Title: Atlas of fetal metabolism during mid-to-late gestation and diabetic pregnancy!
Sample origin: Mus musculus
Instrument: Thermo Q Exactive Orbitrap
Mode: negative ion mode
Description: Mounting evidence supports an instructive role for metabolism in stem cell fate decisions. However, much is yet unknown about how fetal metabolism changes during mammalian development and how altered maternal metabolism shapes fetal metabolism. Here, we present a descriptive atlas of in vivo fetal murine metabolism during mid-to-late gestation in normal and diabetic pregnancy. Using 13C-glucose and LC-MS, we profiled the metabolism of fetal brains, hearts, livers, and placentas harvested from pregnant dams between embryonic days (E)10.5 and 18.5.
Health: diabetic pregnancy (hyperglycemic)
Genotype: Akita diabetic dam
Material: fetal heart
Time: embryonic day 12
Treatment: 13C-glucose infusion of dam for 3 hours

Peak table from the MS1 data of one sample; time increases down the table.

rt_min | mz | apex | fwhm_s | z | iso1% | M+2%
7.66 | 236.0225 | 3.5e4 | 27 | - | - | -
7.66 | 497.1464 | 3.5e4 | 12 | - | - | -
7.71 | 170.9955 | 2.2e5 | 84 | - | - | -
7.71 | 264.1082 | 1.8e5 | 21 | - | - | -
7.71 | 147.0416 | 1.7e5 | 12 | - | - | -
7.71 | 599.1623 | 1.4e5 | 18 | - | - | -
7.71 | 146.0917 | 1.4e5 | 24 | - | - | -
7.71 | 579.1456 | 6.6e4 | 15 | - | - | -
7.71 | 183.0286 | 5.6e4 | 112 | - | - | -
7.71 | 521.1303 | 5.3e4 | 12 | - | - | -
7.71 | 596.1508 | 5.1e4 | 15 | - | - | -
7.71 | 302.0983 | 4.4e4 | 18 | - | - | -
7.71 | 308.0412 | 4.3e4 | 18 | - | - | -
7.71 | 628.1748 | 4.2e4 | 12 | - | - | -
7.71 | 295.0929 | 4.0e4 | 18 | - | - | -
7.71 | 147.0945 | 3.7e4 | 18 | - | - | -
7.71 | 286.0808 | 3.4e4 | 15 | - | - | -
7.71 | 71.5149 | 3.1e4 | 18 | - | - | -
7.71 | 249.1487 | 2.4e4 | 124 | - | - | -
7.76 | 307.1138 | 2.4e5 | 52 | - | - | -
7.76 | 130.9995 | 2.0e5 | 24 | - | - | -
7.76 | 444.1707 | 1.8e5 | 21 | 1 | 23 | -
7.76 | 173.0077 | 1.2e5 | 65 | - | - | -
7.76 | 290.0619 | 1.0e5 | 27 | - | - | -
7.76 | 308.0974 | 8.9e4 | 21 | - | - | -
7.76 | 182.9548 | 8.7e4 | 77 | - | - | -
7.76 | 302.0540 | 7.4e4 | 21 | - | - | -
7.76 | 488.1602 | 6.7e4 | 15 | - | - | -
7.76 | 573.1255 | 6.2e4 | 18 | - | - | -
7.76 | 272.0882 | 4.8e4 | 34 | - | - | -
7.76 | 306.1325 | 4.5e4 | 21 | - | - | -
7.76 | 455.0940 | 4.0e4 | 12 | - | - | -
7.76 | 156.0652 | 3.9e4 | 43 | - | - | -
7.76 | 309.1010 | 3.8e4 | 15 | - | - | -
7.76 | 223.0273 | 3.2e4 | 25 | - | - | -
7.76 | 310.1043 | 3.1e4 | 15 | - | - | -
7.76 | 638.1595 | 2.4e4 | 12 | - | - | -
7.81 | 475.1445 | 1.6e5 | 21 | - | - | -
7.81 | 489.1409 | 1.5e5 | 21 | - | - | -
7.81 | 146.0896 | 1.4e5 | 21 | - | - | -
7.81 | 148.0447 | 9.5e4 | 31 | - | - | -
7.81 | 251.0555 | 6.8e4 | 15 | - | - | -
7.81 | 147.0003 | 6.7e4 | 24 | - | - | -
7.81 | 148.0307 | 5.9e4 | 21 | - | - | -
7.81 | 314.1184 | 5.7e4 | 27 | - | - | -
7.81 | 472.1345 | 5.3e4 | 18 | - | - | -
7.81 | 285.9311 | 5.1e4 | 21 | - | - | -
7.81 | 148.0033 | 4.7e4 | 27 | - | - | -
7.81 | 191.0653 | 4.5e4 | 24 | - | - | -
7.81 | 243.0615 | 4.0e4 | 21 | - | - | -
7.81 | 149.0483 | 3.2e4 | 18 | - | - | -
7.81 | 187.0599 | 2.5e4 | 12 | - | - | -
7.81 | 214.0815 | 2.3e4 | 15 | - | - | -
7.86 | 135.0384 | 2.2e5 | 9 | - | - | -
7.86 | 175.0234 | 1.9e5 | 24 | - | - | -
7.86 | 293.0979 | 1.9e5 | 30 | - | - | -
7.86 | 204.0501 | 1.6e5 | 24 | 1 | 22 | -
7.86 | 146.0562 | 1.4e5 | 18 | - | - | -
7.86 | 146.0318 | 1.4e5 | 21 | - | - | -
7.86 | 282.0280 | 1.2e5 | 30 | - | - | -
7.86 | 146.0594 | 1.1e5 | 15 | - | - | -
7.86 | 397.1130 | 1.0e5 | 21 | - | - | -
7.86 | 357.1325 | 9.0e4 | 30 | 1 | 34 | -
7.86 | 294.1011 | 8.3e4 | 24 | - | - | -
7.86 | 295.1045 | 8.1e4 | 24 | - | - | -
7.86 | 144.0652 | 7.5e4 | 37 | - | - | -
7.86 | 278.0509 | 7.3e4 | 34 | - | - | -
7.86 | 189.0392 | 6.8e4 | 62 | - | - | -
7.86 | 361.1007 | 6.5e4 | 15 | - | - | -
7.86 | 152.0006 | 6.2e4 | 27 | - | - | -
7.86 | 96.9776 | 5.7e4 | 18 | - | - | -
7.86 | 211.0236 | 5.7e4 | 31 | - | - | -
7.86 | 217.0131 | 5.4e4 | 24 | - | - | -
7.86 | 190.0346 | 4.5e4 | 68 | - | - | -
7.86 | 170.0330 | 4.3e4 | 31 | - | - | -
7.86 | 106.0405 | 4.0e4 | 18 | - | - | -
7.86 | 386.1292 | 3.9e4 | 24 | - | - | -
7.86 | 652.1901 | 3.9e4 | 15 | - | - | -
7.86 | 147.0593 | 3.6e4 | 15 | - | - | -
7.86 | 499.1489 | 3.1e4 | 15 | - | - | -
7.86 | 799.2428 | 3.0e4 | 12 | - | - | -
7.86 | 182.9798 | 2.9e4 | 40 | - | - | -
7.86 | 127.0386 | 2.9e4 | 31 | - | - | -
7.86 | 217.0705 | 2.1e4 | 37 | - | - | -
7.86 | 173.0805 | 2.0e4 | 22 | - | - | -
7.91 | 201.0586 | 1.9e5 | 21 | - | - | -
7.91 | 258.0377 | 1.6e5 | 21 | 1 | 26 | -
7.91 | 202.0620 | 1.2e5 | 21 | - | - | -
7.91 | 104.0612 | 1.1e5 | 24 | - | - | -
7.91 | 182.9878 | 8.8e4 | 18 | - | - | -
7.91 | 96.9574 | 8.0e4 | 21 | - | - | -
7.91 | 316.0830 | 7.8e4 | 27 | - | - | -
7.91 | 244.0140 | 7.1e4 | 21 | - | - | -
7.91 | 317.0868 | 6.8e4 | 24 | - | - | -
7.91 | 244.0452 | 6.4e4 | 21 | - | - | -
7.91 | 477.1664 | 6.1e4 | 18 | - | - | -
7.91 | 244.0685 | 5.3e4 | 18 | - | - | -
7.91 | 478.1698 | 5.2e4 | 18 | 1 | 50 | -
7.91 | 182.0445 | 5.0e4 | 21 | - | - | -
7.91 | 176.0269 | 4.9e4 | 18 | - | - | -
7.91 | 498.1460 | 4.4e4 | 24 | - | - | -
7.91 | 242.0788 | 4.2e4 | 25 | - | - | -
7.91 | 107.0438 | 3.7e4 | 21 | - | - | -
7.91 | 205.0707 | 3.6e4 | 24 | - | - | -
7.91 | 512.1759 | 3.4e4 | 12 | - | - | -
7.91 | 287.1002 | 3.4e4 | 18 | - | - | -
7.91 | 177.0302 | 3.3e4 | 21 | - | - | -
7.91 | 154.0258 | 3.2e4 | 18 | - | - | -
7.91 | 296.1077 | 3.0e4 | 24 | - | - | -
7.91 | 681.2106 | 2.6e4 | 12 | - | - | -
7.91 | 166.0648 | 2.4e4 | 66 | - | - | -
7.91 | 96.9935 | 2.2e4 | 18 | - | - | -
7.91 | 304.1140 | 2.0e4 | 25 | - | - | -
7.96 | 168.0417 | 2.1e5 | 24 | - | - | -
7.96 | 168.0265 | 2.0e5 | 31 | - | - | -
7.96 | 427.1235 | 1.5e5 | 18 | - | - | -
7.96 | 200.0680 | 1.5e5 | 21 | - | - | -
7.96 | 315.0799 | 1.5e5 | 27 | - | - | -
7.96 | 659.2290 | 1.3e5 | 18 | 1 | 59 | 52
7.96 | 280.0347 | 1.3e5 | 18 | - | - | -
7.96 | 95.9603 | 1.2e5 | 21 | - | - | -
7.96 | 228.0632 | 1.2e5 | 21 | - | - | -
7.96 | 132.0226 | 1.1e5 | 22 | - | - | -
7.96 | 294.0503 | 1.1e5 | 18 | - | - | -
7.96 | 476.1632 | 9.3e4 | 24 | - | - | -
7.96 | 365.1232 | 8.4e4 | 15 | - | - | -
7.96 | 98.9723 | 6.4e4 | 21 | - | - | -
7.96 | 441.1026 | 5.9e4 | 15 | - | - | -
7.96 | 842.2943 | 5.9e4 | 12 | - | - | -
7.96 | 148.0575 | 5.8e4 | 18 | - | - | -
7.96 | 351.0927 | 5.3e4 | 28 | - | - | -
7.96 | 226.0474 | 5.1e4 | 21 | - | - | -
7.96 | 695.2424 | 5.0e4 | 12 | - | - | -
7.96 | 169.0297 | 4.5e4 | 34 | - | - | -
7.96 | 247.0925 | 4.1e4 | 31 | - | - | -
7.96 | 245.0553 | 4.0e4 | 22 | - | - | -
7.96 | 180.9507 | 3.8e4 | 28 | - | - | -
7.96 | 132.0066 | 3.2e4 | 16 | - | - | -
7.96 | 72.0076 | 3.2e4 | 37 | - | - | -
7.96 | 548.1893 | 3.1e4 | 12 | - | - | -
7.96 | 185.1171 | 2.3e4 | 98 | - | - | -
7.96 | 253.0856 | 2.3e4 | 41 | - | - | -
8.01 | 156.0287 | 1.8e5 | 28 | - | - | -
8.01 | 132.0134 | 1.7e5 | 29 | - | - | -
8.01 | 267.0714 | 9.0e4 | 34 | - | - | -
8.01 | 131.9887 | 8.8e4 | 13 | - | - | -
8.01 | 96.9789 | 7.5e4 | 19 | - | - | -
8.01 | 645.2140 | 5.1e4 | 16 | - | - | -
8.01 | 133.0146 | 5.0e4 | 25 | - | - | -
8.01 | 343.0900 | 4.7e4 | 16 | - | - | -
8.01 | 646.2167 | 4.5e4 | 13 | - | - | -
8.01 | 462.1476 | 4.4e4 | 19 | - | - | -
8.01 | 213.0157 | 4.1e4 | 22 | - | - | -
8.01 | 174.0529 | 3.5e4 | 22 | - | - | -
8.01 | 318.0898 | 3.0e4 | 12 | - | - | -
8.01 | 199.0236 | 2.4e4 | 16 | - | - | -
8.07 | 174.0650 | 2.3e5 | 28 | 1 | 13 | -
8.07 | 334.1244 | 1.9e5 | 25 | 1 | 15 | -
8.07 | 174.0473 | 1.8e5 | 22 | - | - | -
8.07 | 132.0339 | 1.8e5 | 28 | - | - | -
8.07 | 131.0811 | 9.3e4 | 25 | - | - | -
8.07 | 132.0329 | 8.8e4 | 28 | - | - | -
8.07 | 174.0457 | 8.5e4 | 25 | - | - | -
8.07 | 173.9779 | 7.5e4 | 16 | - | - | -
8.07 | 174.0495 | 7.2e4 | 19 | - | - | -
8.07 | 303.0711 | 7.0e4 | 19 | - | - | -
8.07 | 132.0184 | 6.5e4 | 22 | - | - | -
8.07 | 217.0818 | 3.7e4 | 46 | - | - | -
8.07 | 117.0089 | 3.6e4 | 19 | - | - | -
8.07 | 484.1300 | 3.1e4 | 13 | - | - | -
8.07 | 349.1190 | 2.7e4 | 25 | - | - | -
8.07 | 254.2481 | 2.2e4 | 78 | - | - | -
8.12 | 301.0642 | 1.6e5 | 19 | - | - | -
8.12 | 316.0985 | 1.4e5 | 19 | - | - | -
8.12 | 116.0055 | 1.2e5 | 28 | - | - | -
8.12 | 178.0531 | 1.1e5 | 22 | - | - | -
8.12 | 175.0365 | 1.0e5 | 22 | - | - | -
8.12 | 302.0676 | 7.9e4 | 19 | - | - | -
8.12 | 321.0862 | 7.7e4 | 25 | - | - | -
8.12 | 317.1019 | 6.3e4 | 19 | - | - | -
8.12 | 631.1976 | 4.5e4 | 13 | - | - | -
8.12 | 357.1056 | 4.2e4 | 13 | - | - | -
8.12 | 382.0991 | 3.9e4 | 22 | - | - | -
8.12 | 90.0456 | 3.5e4 | 19 | - | - | -
8.12 | 182.9738 | 3.3e4 | 609 | - | - | -
8.17 | 132.0113 | 2.1e5 | 19 | - | - | -
8.17 | 174.0130 | 2.0e5 | 28 | - | - | -
8.17 | 300.0479 | 1.3e5 | 26 | 1 | 15 | -
8.17 | 159.0284 | 1.2e5 | 29 | - | - | -
8.17 | 132.0686 | 1.2e5 | 16 | - | - | -
8.17 | 89.0423 | 9.1e4 | 25 | - | - | -
8.17 | 243.0977 | 6.6e4 | 22 | - | - | -
8.17 | 133.0163 | 6.0e4 | 16 | - | - | -
8.17 | 448.1320 | 5.2e4 | 13 | - | - | -
8.17 | 132.0370 | 5.0e4 | 29 | - | - | -
8.17 | 265.0668 | 4.4e4 | 13 | - | - | -
8.17 | 209.0077 | 3.8e4 | 29 | - | - | -
8.17 | 142.0494 | 3.5e4 | 41 | - | - | -
8.17 | 374.0847 | 3.3e4 | 19 | - | - | -
8.17 | 328.0575 | 2.5e4 | 29 | - | - | -
8.17 | 392.0951 | 2.2e4 | 16 | - | - | -
8.17 | 299.0656 | 2.1e4 | 13 | - | - | -
8.22 | 289.0556 | 1.4e5 | 16 | - | - | -
8.22 | 366.0664 | 1.2e5 | 19 | 1 | 20 | -
8.22 | 343.1166 | 9.4e4 | 19 | 1 | 37 | -
8.22 | 384.0771 | 7.8e4 | 19 | - | - | -
8.22 | 329.0593 | 7.7e4 | 16 | - | - | -
8.22 | 337.0770 | 4.8e4 | 22 | - | - | -
8.22 | 397.1285 | 4.0e4 | 22 | - | - | -
8.22 | 190.9882 | 3.7e4 | 41 | - | - | -
8.22 | 474.1445 | 3.4e4 | 38 | - | - | -
8.22 | 215.0314 | 2.1e4 | 13 | - | - | -
8.28 | 165.0390 | 2.0e5 | 41 | - | - | -
8.28 | 154.0107 | 2.0e5 | 19 | - | - | -
8.28 | 304.0434 | 1.1e5 | 16 | - | - | -
8.28 | 99.0073 | 9.6e4 | 51 | - | - | -
8.28 | 428.0251 | 6.3e4 | 22 | - | - | -
8.28 | 155.0140 | 5.7e4 | 19 | - | - | -
8.28 | 206.0084 | 5.5e4 | 38 | - | - | -
8.28 | 620.1355 | 4.9e4 | 13 | - | - | -
8.28 | 191.0092 | 4.7e4 | 19 | - | - | -
8.28 | 346.0379 | 4.1e4 | 13 | - | - | -
8.28 | 306.0494 | 3.6e4 | 19 | - | - | -
8.28 | 364.0487 | 3.4e4 | 13 | - | - | -
8.28 | 314.1180 | 3.3e4 | 16 | - | - | -
8.28 | 235.9932 | 3.3e4 | 13 | - | - | -
8.28 | 283.0972 | 3.2e4 | 29 | - | - | -
8.28 | 191.0259 | 3.2e4 | 26 | - | - | -
8.28 | 310.1045 | 3.0e4 | 16 | - | - | -
8.28 | 208.0453 | 2.9e4 | 26 | - | - | -
8.28 | 214.0106 | 2.9e4 | 13 | - | - | -
8.28 | 187.9866 | 2.9e4 | 19 | - | - | -
8.28 | 149.0328 | 2.8e4 | 44 | - | - | -
8.28 | 156.0175 | 2.7e4 | 16 | - | - | -
8.28 | 468.1275 | 2.3e4 | 19 | - | - | -
8.28 | 152.0451 | 1.7e4 | 16 | - | - | -
8.33 | 174.0156 | 1.7e5 | 32 | - | - | -
8.33 | 186.0394 | 1.6e5 | 22 | - | - | -
8.33 | 304.0600 | 1.5e5 | 22 | - | - | -
8.33 | 280.1029 | 1.3e5 | 19 | - | - | -
8.33 | 274.1037 | 1.1e5 | 19 | - | - | -
8.33 | 190.0131 | 9.0e4 | 26 | - | - | -
8.33 | 496.0860 | 5.2e4 | 16 | - | - | -
8.33 | 83.0123 | 5.0e4 | 38 | - | - | -
8.33 | 187.0427 | 4.9e4 | 19 | - | - | -
8.33 | 309.1012 | 3.3e4 | 16 | - | - | -
8.33 | 147.0225 | 3.2e4 | 44 | - | - | -
8.33 | 337.0403 | 3.1e4 | 23 | - | - | -
8.33 | 194.0032 | 3.1e4 | 13 | - | - | -
8.33 | 147.0347 | 3.0e4 | 50 | - | - | -
8.33 | 147.0102 | 3.0e4 | 29 | - | - | -
8.33 | 355.0507 | 2.7e4 | 16 | - | - | -
8.33 | 188.0460 | 2.7e4 | 13 | - | - | -
8.33 | 260.0227 | 2.5e4 | 13 | - | - | -
8.33 | 224.0226 | 2.4e4 | 19 | - | - | -
8.33 | 402.1064 | 2.4e4 | 16 | - | - | -
8.33 | 129.0016 | 2.1e4 | 22 | - | - | -
8.33 | 549.0980 | 1.9e4 | 13 | - | - | -
8.39 | 122.0233 | 2.4e5 | 48 | - | - | -
8.39 | 363.0325 | 1.8e5 | 16 | 1 | 16 | -
8.39 | 291.0115 | 1.6e5 | 16 | - | - | -
8.39 | 381.0430 | 1.5e5 | 16 | - | - | -
8.39 | 203.0661 | 6.5e4 | 26 | - | - | -
8.39 | 191.0475 | 4.3e4 | 32 | - | - | -
8.39 | 514.0964 | 3.5e4 | 13 | - | - | -
8.39 | 129.0339 | 2.6e4 | 38 | - | - | -
8.39 | 551.1444 | 2.2e4 | 13 | - | - | -
8.39 | 533.1338 | 2.1e4 | 19 | - | - | -
8.39 | 417.0093 | 1.8e4 | 13 | - | - | -
8.44 | 273.0010 | 1.4e5 | 16 | - | - | -
8.44 | 229.0820 | 7.0e4 | 19 | - | - | -
8.44 | 191.0099 | 4.1e4 | 23 | - | - | -
8.44 | 147.0236 | 2.7e4 | 35 | - | - | -
8.44 | 213.0006 | 2.3e4 | 19 | - | - | -
8.44 | 259.9837 | 2.1e4 | 19 | - | - | -
8.44 | 259.1178 | 1.6e4 | 13 | - | - | -
8.49 | 258.0376 | 1.6e5 | 19 | - | - | -
8.49 | 112.0389 | 1.1e5 | 54 | - | - | -
8.49 | 515.0538 | 8.7e4 | 19 | 1 | 22 | -
8.49 | 248.0403 | 8.2e4 | 32 | - | - | -
8.49 | 207.0136 | 7.9e4 | 35 | - | - | -
8.49 | 533.0642 | 7.6e4 | 16 | - | - | -
8.49 | 421.1151 | 5.9e4 | 19 | - | - | -
8.49 | 120.9793 | 5.7e4 | 19 | - | - | -
8.49 | 405.0091 | 4.6e4 | 16 | - | - | -
8.49 | 534.0634 | 4.4e4 | 13 | - | - | -
8.49 | 243.0865 | 3.9e4 | 29 | - | - | -
8.49 | 326.0375 | 3.8e4 | 16 | - | - | -
8.49 | 393.0934 | 3.8e4 | 16 | - | - | -
8.49 | 345.0094 | 3.3e4 | 13 | - | - | -
8.49 | 152.9791 | 3.2e4 | 23 | - | - | -
8.49 | 209.0120 | 3.2e4 | 23 | - | - | -
8.49 | 222.0070 | 2.9e4 | 13 | - | - | -
8.49 | 337.0545 | 2.4e4 | 13 | - | - | -
8.49 | 328.0445 | 2.4e4 | 13 | - | - | -
8.49 | 789.1385 | 2.1e4 | 19 | - | - | -
8.49 | 817.1592 | 1.9e4 | 13 | - | - | -
8.49 | 141.0178 | 1.9e4 | 35 | - | - | -
8.55 | 192.0167 | 2.3e5 | 16 | - | - | -
8.55 | 84.0076 | 2.2e5 | 597 | - | - | -
8.55 | 628.0547 | 2.1e5 | 19 | 1 | 29 | 17
8.55 | 232.0094 | 2.0e5 | 19 | - | - | -
8.55 | 361.0167 | 2.0e5 | 16 | 1 | 19 | -
8.55 | 178.0336 | 1.9e5 | 19 | - | - | -
8.55 | 379.0272 | 1.5e5 | 16 | - | - | -
8.55 | 817.1084 | 1.0e5 | 16 | 1 | 30 | -
8.55 | 305.5427 | 8.2e4 | 19 | - | - | -
8.55 | 304.0373 | 8.1e4 | 16 | 2 | 46 | -
8.55 | 176.0269 | 7.7e4 | 19 | - | - | -
8.55 | 839.0897 | 7.3e4 | 16 | - | - | -
8.55 | 364.0267 | 7.2e4 | 16 | - | - | -
8.55 | 190.0169 | 6.1e4 | 29 | - | - | -
8.55 | 171.0399 | 5.7e4 | 22 | - | - | -
8.55 | 382.0375 | 5.4e4 | 13 | - | - | -
8.55 | 177.0304 | 5.3e4 | 19 | - | - | -
8.55 | 189.0503 | 3.9e4 | 22 | - | - | -
8.55 | 272.0025 | 3.4e4 | 13 | - | - | -
8.55 | 508.0592 | 3.2e4 | 13 | - | - | -
8.55 | 305.0412 | 3.2e4 | 19 | - | - | -
8.55 | 130.0607 | 3.0e4 | 19 | - | - | -
8.55 | 181.0436 | 3.0e4 | 19 | - | - | -
8.55 | 631.0641 | 2.5e4 | 13 | - | - | -
8.55 | 650.0367 | 2.3e4 | 13 | - | - | -
8.55 | 385.0615 | 2.3e4 | 16 | - | - | -
8.55 | 90.0173 | 2.3e4 | 16 | - | - | -
8.55 | 187.0961 | 1.7e4 | 23 | - | - | -
8.55 | 239.0222 | 1.6e4 | 13 | - | - | -
8.55 | 188.0188 | 1.6e4 | 16 | - | - | -
8.60 | 168.9894 | 2.3e5 | 19 | 1 | 14 | -
8.60 | 73.0280 | 1.3e5 | 35 | - | - | -
8.60 | 171.9994 | 9.0e4 | 19 | - | - | -
8.60 | 260.9926 | 6.2e4 | 19 | - | - | -
8.60 | 448.1116 | 5.8e4 | 29 | - | - | -
8.60 | 616.1473 | 5.7e4 | 16 | - | - | -
8.60 | 273.0374 | 4.5e4 | 19 | - | - | -
8.60 | 120.0278 | 4.2e4 | 19 | - | - | -
8.60 | 513.1310 | 3.9e4 | 22 | - | - | -
8.60 | 115.0490 | 2.4e4 | 32 | - | - | -
8.60 | 634.0745 | 2.2e4 | 13 | - | - | -
8.60 | 184.9530 | 2.1e4 | 22 | - | - | -
8.60 | 240.0618 | 1.7e4 | 19 | - | - | -
8.65 | 149.0352 | 1.3e5 | 22 | 1 | 19 | -
8.65 | 351.0465 | 1.0e5 | 16 | - | - | -
8.65 | 769.0735 | 7.0e4 | 16 | - | - | -
8.65 | 373.0285 | 6.3e4 | 16 | - | - | -
8.65 | 279.0867 | 3.0e4 | 19 | - | - | -
8.65 | 117.0136 | 2.6e4 | 16 | - | - | -
8.65 | 179.0337 | 2.5e4 | 26 | - | - | -
8.65 | 232.0243 | 2.1e4 | 16 | - | - | -
8.71 | 398.1291 | 2.1e5 | 26 | 1 | 15 | -
8.71 | 147.0196 | 1.5e5 | 9 | - | - | -
8.71 | 239.0334 | 1.2e5 | 23 | - | - | -
8.71 | 195.0288 | 6.9e4 | 26 | - | - | -
8.71 | 233.0769 | 6.7e4 | 26 | - | - | -
8.71 | 140.0039 | 5.4e4 | 16 | - | - | -
8.71 | 492.0651 | 4.9e4 | 13 | - | - | -
8.71 | 464.0460 | 3.9e4 | 16 | - | - | -
8.71 | 172.0239 | 2.8e4 | 52 | - | - | -
8.71 | 140.0024 | 2.5e4 | 19 | - | - | -
8.71 | 280.0125 | 2.2e4 | 55 | - | - | -
8.71 | 91.0297 | 1.9e4 | 114 | - | - | -
8.71 | 420.1078 | 1.7e4 | 23 | - | - | -
8.71 | 94.0283 | 1.3e4 | 16 | - | - | -
8.76 | 376.1173 | 1.1e5 | 19 | 1 | 19 | -
8.76 | 120.0188 | 1.0e5 | 19 | - | - | -
8.76 | 139.9918 | 9.7e4 | 16 | - | - | -
8.76 | 182.9346 | 9.1e4 | 26 | - | - | -
8.76 | 182.9872 | 7.1e4 | 19 | - | - | -
8.76 | 140.0160 | 5.7e4 | 23 | - | - | -
8.76 | 179.9961 | 5.2e4 | 23 | - | - | -
8.76 | 260.0881 | 5.1e4 | 29 | - | - | -
8.76 | 539.1474 | 4.9e4 | 23 | - | - | -
8.76 | 253.0494 | 4.0e4 | 29 | - | - | -
8.76 | 323.0768 | 3.7e4 | 33 | - | - | -
8.76 | 241.9593 | 3.0e4 | 23 | - | - | -
8.76 | 140.0220 | 3.0e4 | 23 | - | - | -
8.76 | 140.0330 | 2.3e4 | 16 | - | - | -
8.76 | 167.9959 | 2.2e4 | 16 | - | - | -
8.76 | 163.0138 | 2.1e4 | 23 | - | - | -
8.76 | 350.0486 | 2.0e4 | 16 | - | - | -
8.76 | 139.9992 | 2.0e4 | 20 | - | - | -
8.76 | 464.0951 | 2.0e4 | 13 | - | - | -
8.76 | 276.0828 | 1.8e4 | 19 | - | - | -
8.76 | 199.0966 | 1.5e4 | 574 | - | - | -
8.76 | 329.1233 | 1.3e4 | 27 | - | - | -
8.81 | 444.0306 | 2.4e5 | 23 | - | - | -
8.81 | 264.0353 | 2.2e5 | 19 | - | - | -
8.81 | 422.0489 | 1.4e5 | 16 | - | - | -
8.81 | 160.0237 | 9.2e4 | 26 | - | - | -
8.81 | 177.0392 | 7.5e4 | 26 | - | - | -
8.81 | 585.0508 | 6.9e4 | 16 | - | - | -
8.81 | 563.0670 | 5.7e4 | 16 | - | - | -
8.81 | 103.0296 | 5.7e4 | 23 | - | - | -
8.81 | 295.0801 | 4.8e4 | 23 | - | - | -
8.81 | 340.9965 | 4.7e4 | 20 | - | - | -
8.81 | 704.0863 | 4.5e4 | 13 | - | - | -
8.81 | 492.1169 | 4.2e4 | 20 | - | - | -
8.81 | 179.0086 | 4.2e4 | 23 | - | - | -
8.81 | 219.9771 | 4.1e4 | 26 | - | - | -
8.81 | 123.0185 | 4.1e4 | 26 | - | - | -
